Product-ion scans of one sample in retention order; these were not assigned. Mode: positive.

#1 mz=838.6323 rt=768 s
M/Z,Relative
186.126,0.13
233.179,0.22
311.295,0.42
312.294,0.16
467.311,0.13
795.535,0.13
834.700,0.13
836.610,0.16
836.717,0.13
838.642,1.00

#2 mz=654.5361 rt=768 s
M/Z,Relative
121.103,0.07
309.276,0.15
317.167,0.07
337.104,1.00
338.105,0.28
339.117,0.07
651.546,0.25
651.697,0.06
652.535,0.06
654.543,0.40

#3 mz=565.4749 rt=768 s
M/Z,Relative
133.092,0.07
145.102,0.10
158.963,0.27
226.950,0.42
226.992,0.09
282.283,0.09
282.306,0.07
310.308,0.08
315.183,0.08
565.483,1.00

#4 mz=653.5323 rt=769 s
M/Z,Relative
133.085,0.05
283.265,0.05
337.102,0.88
338.108,0.19
339.112,0.08
343.222,0.06
369.241,0.05
651.558,0.18
651.949,0.05
653.534,1.00

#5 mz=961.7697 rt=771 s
M/Z,Relative
105.070,0.16
267.161,0.12
309.277,1.00
310.282,0.17
561.428,0.12
721.558,0.14
957.716,0.19
958.704,0.11
959.705,0.23
961.781,0.31

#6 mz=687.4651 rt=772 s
M/Z,Relative
117.091,0.06
233.174,0.09
409.266,0.06
447.294,0.08
505.337,0.07
525.352,0.06
680.467,0.05
685.435,1.00
685.529,0.06
687.463,0.21

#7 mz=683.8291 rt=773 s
M/Z,Relative
175.131,0.69
233.172,1.00
447.290,0.37
505.334,0.45
607.388,0.38
608.398,0.43
621.422,0.33
663.450,0.49
664.455,0.83
679.460,0.39

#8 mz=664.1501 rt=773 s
M/Z,Relative
117.090,0.98
175.132,0.85
291.215,0.60
389.250,0.42
447.290,0.55
551.326,0.39
607.393,0.86
621.420,0.61
661.538,1.00
662.539,0.44

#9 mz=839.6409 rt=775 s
M/Z,Relative
117.089,0.48
157.122,0.24
175.134,0.34
226.949,0.22
233.171,0.21
311.293,0.30
836.729,0.31
837.646,0.26
837.692,0.19
839.631,1.00

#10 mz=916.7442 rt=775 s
M/Z,Relative
309.277,1.00
310.285,0.22
633.479,0.10
773.588,0.06
780.555,0.09
912.663,0.09
913.641,0.08
913.728,0.10
914.670,0.08
916.736,0.19

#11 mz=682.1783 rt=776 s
M/Z,Relative
117.089,0.41
175.131,0.42
233.174,0.34
337.104,0.47
365.134,1.00
366.138,0.24
389.250,0.23
447.291,0.37
505.333,0.28
663.454,0.44

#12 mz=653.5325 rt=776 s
M/Z,Relative
151.108,0.04
195.102,0.04
277.179,0.04
283.258,0.04
307.257,0.05
317.170,0.13
337.104,1.00
338.108,0.26
651.555,0.20
653.532,0.80

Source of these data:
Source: Homo sapiens
Instrument: maXis
Study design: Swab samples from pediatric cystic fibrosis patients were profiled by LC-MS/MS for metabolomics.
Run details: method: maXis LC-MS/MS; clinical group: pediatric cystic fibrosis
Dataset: Pediatric CF samples
Accession: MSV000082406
